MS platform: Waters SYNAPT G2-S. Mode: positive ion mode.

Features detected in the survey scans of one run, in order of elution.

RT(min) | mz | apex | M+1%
17.18 | 570.593 | 5.1e2 | -
17.18 | 335.337 | 4.2e2 | -
17.18 | 125.106 | 3.0e2 | -
17.18 | 346.344 | 2.6e2 | -
17.18 | 275.045 | 1.9e2 | -
17.20 | 418.238 | 3.7e2 | -
17.20 | 240.230 | 3.5e2 | -
17.20 | 526.425 | 2.3e2 | -
17.20 | 327.379 | 2.2e2 | -
17.23 | 708.130 | 5.2e2 | -
17.23 | 375.095 | 5.1e2 | -
17.23 | 181.168 | 5.1e2 | -
17.23 | 209.152 | 4.4e2 | -
17.23 | 530.517 | 4.4e2 | -
17.23 | 403.105 | 3.7e2 | -
17.23 | 803.243 | 3.6e2 | -
17.23 | 209.169 | 3.2e2 | -
17.23 | 165.112 | 2.8e2 | -
17.23 | 268.974 | 2.7e2 | -
17.23 | 230.138 | 2.7e2 | -
17.23 | 474.457 | 2.5e2 | -
17.23 | 523.596 | 2.0e2 | -
17.23 | 373.118 | 1.9e2 | -
17.25 | 632.105 | 6.0e2 | -
17.25 | 129.101 | 3.1e2 | -
17.25 | 542.559 | 3.1e2 | -
17.25 | 505.099 | 1.9e2 | -
17.26 | 516.534 | 6.3e2 | -
17.26 | 691.591 | 2.6e2 | -
17.28 | 519.132 | 2.9e2 | -
17.28 | 144.100 | 2.8e2 | -
17.28 | 408.360 | 2.3e2 | 44
17.28 | 291.991 | 2.2e2 | -
17.28 | 213.111 | 2.1e2 | -
17.30 | 474.463 | 5.2e2 | -
17.30 | 802.244 | 4.1e2 | -
17.30 | 615.171 | 2.7e2 | -
17.30 | 332.304 | 2.6e2 | -
17.30 | 615.448 | 2.6e2 | -
17.31 | 342.017 | 2.2e2 | -
17.33 | 321.127 | 2.2e2 | -
17.33 | 663.440 | 2.1e2 | -
17.35 | 689.189 | 4.9e2 | -
17.35 | 401.209 | 3.9e2 | -
17.35 | 725.509 | 2.1e2 | -
17.37 | 633.110 | 4.4e2 | -
17.37 | 552.629 | 2.7e2 | -
17.37 | 237.228 | 2.2e2 | -
17.37 | 637.961 | 2.0e2 | -
17.38 | 207.031 | 3.2e2 | -
17.38 | 416.026 | 2.9e2 | -
17.38 | 417.029 | 2.6e2 | -
17.38 | 529.512 | 2.5e2 | -
17.38 | 785.224 | 2.0e2 | -
17.38 | 557.088 | 2.0e2 | -
17.40 | 111.090 | 5.6e2 | -
17.40 | 170.127 | 3.7e2 | -
17.40 | 500.478 | 3.1e2 | -
17.42 | 837.226 | 4.8e2 | -
17.42 | 801.226 | 4.6e2 | -
17.42 | 350.108 | 2.8e2 | -
17.42 | 473.449 | 2.0e2 | -
17.43 | 368.423 | 3.2e2 | -
17.43 | 430.435 | 2.8e2 | -
17.43 | 333.058 | 2.3e2 | -
17.43 | 374.375 | 2.3e2 | -
17.43 | 333.012 | 2.1e2 | -
17.45 | 782.133 | 5.1e2 | 63
17.45 | 634.103 | 3.2e2 | -
17.47 | 614.479 | 1.9e2 | -
17.50 | 522.591 | 4.6e2 | -
17.50 | 500.472 | 2.8e2 | -
17.50 | 593.432 | 2.2e2 | -
17.50 | 679.427 | 2.1e2 | -
17.50 | 332.354 | 2.0e2 | -
17.51 | 124.085 | 6.0e2 | -
17.51 | 114.892 | 4.3e2 | -
17.51 | 366.406 | 3.6e2 | -
17.51 | 371.060 | 2.1e2 | -
17.53 | 401.215 | 4.2e2 | -
17.53 | 681.486 | 2.6e2 | -
17.53 | 286.307 | 2.2e2 | -
17.53 | 417.119 | 2.1e2 | -
17.53 | 332.960 | 2.0e2 | -
17.55 | 402.093 | 4.7e2 | -
17.55 | 149.023 | 3.0e2 | -
17.55 | 400.980 | 2.9e2 | -
17.55 | 408.354 | 1.9e2 | -
17.57 | 803.238 | 3.7e2 | -
17.57 | 327.378 | 2.5e2 | -
17.57 | 346.342 | 2.5e2 | -
17.57 | 297.042 | 2.4e2 | -
17.57 | 703.493 | 2.3e2 | -
17.57 | 505.100 | 2.3e2 | -
17.57 | 489.311 | 2.2e2 | -
17.58 | 304.059 | 2.4e2 | -
17.58 | 663.449 | 2.0e2 | -
17.60 | 615.180 | 2.6e2 | -
17.62 | 199.179 | 3.3e2 | -
17.62 | 125.023 | 2.2e2 | -
